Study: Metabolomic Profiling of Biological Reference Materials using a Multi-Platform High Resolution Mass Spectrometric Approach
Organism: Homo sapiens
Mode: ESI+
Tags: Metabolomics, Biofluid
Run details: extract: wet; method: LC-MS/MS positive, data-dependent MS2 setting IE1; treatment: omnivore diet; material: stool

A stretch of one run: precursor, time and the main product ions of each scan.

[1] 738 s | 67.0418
65.0388, 100 / 53.0023, 35 / 58.1310, 19 /
60.4185, 18 / 63.6710, 18 / 53.5063, 17 /
53.8720, 17 / 51.1961, 17

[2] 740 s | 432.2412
414.2312, 100 / 293.2107, 98 / 432.2440, 53 /
146.0270, 45 / 300.1264, 44 / 276.1254, 23 /
304.1209, 21 / 316.1578, 20 / 396.2193, 18 /
242.1208, 16 / 368.2253, 14 / 240.1047, 13 /
258.1162, 12 / 216.1061, 10 / 232.1003, 8 /
139.1118, 7 / 325.1833, 7 / 99.0804, 7 /
126.0912, 6 / 414.3393, 6 / 69.0699, 6 /
173.1177, 5

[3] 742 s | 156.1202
105.0730, 100 / 133.1043, 34 / 77.0417, 11 /
96.0524, 8 / 113.9640, 6 / 93.0367, 5 /
69.0699, 5 / 126.0910, 5 / 131.9741, 5 /
92.0773, 4 / 121.0673, 4 / 114.9665, 4 /
123.0834, 4 / 132.9762, 4 / 87.0624, 3 /
96.0451, 3 / 95.0854, 3 / 110.0595, 3 /
77.0987, 3

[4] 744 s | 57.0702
53.0027, 100

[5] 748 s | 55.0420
55.0420, 100 / 53.0389, 69 / 53.0025, 35 /
51.0233, 3

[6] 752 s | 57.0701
53.0025, 100

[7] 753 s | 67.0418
65.0388, 100 / 63.5108, 27 / 63.5073, 25 /
53.0026, 23 / 64.1747, 21 / 54.9065, 20 /
54.8678, 20 / 62.7680, 20

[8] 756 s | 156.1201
105.0730, 100 / 133.1044, 36 / 77.0416, 11 /
96.0526, 5 / 113.9639, 5 / 110.0960, 5 /
95.0856, 5 / 90.9478, 5 / 131.9744, 5 /
114.9662, 4 / 72.9371, 4 / 69.0702, 4 /
138.0913, 4 / 93.0363, 3 / 123.0831, 3 /
132.9763, 3

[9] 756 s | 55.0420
55.0420, 100 / 53.0389, 63 / 53.0025, 34 /
51.0234, 3

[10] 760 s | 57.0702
53.0026, 100

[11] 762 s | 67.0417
65.0387, 100 / 53.0025, 39 / 59.4893, 27 /
62.9832, 27 / 55.7136, 27 / 62.1983, 24

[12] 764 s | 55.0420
55.0420, 100 / 53.0389, 58 / 53.0026, 31 /
51.0233, 3

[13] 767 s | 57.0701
53.0025, 100

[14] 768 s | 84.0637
56.0498, 100 / 62.9883, 25 / 80.0219, 23 /
50.0619, 23 / 54.9513, 23

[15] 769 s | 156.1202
105.0730, 100 / 133.1042, 37 / 77.0417, 9 /
96.0525, 6 / 113.9638, 5 / 110.0600, 4 /
132.9771, 4 / 131.9742, 4 / 69.0699, 4 /
97.0648, 4 / 93.0365, 4 / 138.0912, 4 /
114.9667, 4 / 72.9370, 3 / 123.0841, 3 /
121.0682, 3 / 87.0624, 3 / 110.0965, 3 /
126.0638, 2 / 154.0761, 2 / 62.9894, 2 /
139.9355, 2

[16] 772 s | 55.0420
55.0420, 100 / 53.0389, 61 / 53.0025, 29 /
51.0233, 3

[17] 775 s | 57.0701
53.0026, 100

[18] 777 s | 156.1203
105.0731, 100 / 133.1043, 32 / 77.0418, 8 /
96.0523, 5 / 121.0678, 5 / 72.9372, 5 /
110.0602, 4 / 69.0700, 4 / 93.0367, 4 /
90.9475, 4 / 97.0648, 3 / 114.9648, 3 /
113.9635, 3 / 138.0911, 3 / 92.0802, 3 /
85.8759, 3 / 132.9772, 2 / 115.9639, 2 /
114.0909, 2

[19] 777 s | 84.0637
56.0498, 100 / 72.0281, 30 / 68.9568, 19

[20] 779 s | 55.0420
55.0420, 100 / 53.0389, 60 / 53.0026, 28 /
51.0233, 3

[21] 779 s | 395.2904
377.2787, 100 / 70.0652, 77 / 359.2680, 62 /
87.0917, 48 / 330.2435, 28 / 377.2305, 13 /
245.1908, 12 / 155.0700, 12 / 273.1852, 11 /
92.0827, 11 / 88.0759, 10 / 92.0778, 10 /
360.2526, 8 / 256.7980, 7 / 67.0544, 7 /
109.1015, 6 / 83.0857, 6 / 107.0859, 6 /
78.9413, 5

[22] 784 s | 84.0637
56.0497, 100 / 61.3456, 19 / 74.1480, 16 /
58.5222, 15

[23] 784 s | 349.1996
349.1998, 100 / 331.1873, 14 / 303.1937, 13 /
233.1154, 9 / 147.1173, 7 / 331.2247, 7 /
65.0346, 5 / 52.9523, 5

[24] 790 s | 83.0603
55.0545, 100 / 83.0602, 48 / 52.9203, 7

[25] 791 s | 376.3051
358.2743, 100 / 245.1546, 43 / 116.9091, 41 /
59.8914, 40 / 55.0684, 34

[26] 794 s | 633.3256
315.1676, 100 / 633.3251, 63 / 297.1561, 12 /
341.1446, 9 / 164.0704, 6 / 126.0914, 6 /
182.0813, 6 / 580.7568, 2 / 92.0787, 2 /
184.0744, 2 / 315.2065, 2 / 259.1746, 2 /
148.0749, 2 / 92.8590, 1

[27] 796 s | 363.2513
363.2516, 100 / 233.1536, 9 / 345.2074, 9 /
165.0914, 8 / 121.0646, 7 / 81.0337, 7 /
327.1965, 6 / 317.2478, 6 / 159.1166, 6 /
131.0850, 5 / 327.2316, 5 / 93.0702, 5 /
81.0702, 5 / 95.0855, 5 / 121.1014, 4 /
92.0776, 4 / 109.1013, 4 / 171.1160, 4 /
145.1013, 4 / 69.0700, 4 / 299.2401, 4 /
135.1175, 4

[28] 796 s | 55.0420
55.0419, 100 / 53.0389, 49 / 53.0025, 22 /
51.0233, 2

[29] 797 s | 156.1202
105.0730, 100 / 133.1043, 37 / 113.9636, 36 /
114.9657, 36 / 72.9371, 32 / 132.9762, 27 /
131.9742, 22 / 90.9476, 19 / 73.9375, 15 /
96.0524, 13 / 77.0416, 10 / 91.9482, 9 /
93.0365, 5 / 108.9582, 5 / 123.0839, 4 /
95.0490, 4 / 121.0679, 4 / 132.9583, 4 /
128.0787, 3 / 87.0623, 2 / 150.9684, 2 /
98.0683, 2

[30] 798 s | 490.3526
430.3311, 100 / 490.3557, 79 / 412.3202, 17 /
273.2209, 15 / 383.2935, 15 / 472.3442, 13 /
255.2106, 4 / 184.0735, 4 / 70.0653, 3 /
92.0789, 2 / 121.0646, 2 / 165.0914, 2 /
439.3283, 2 / 55.8951, 1
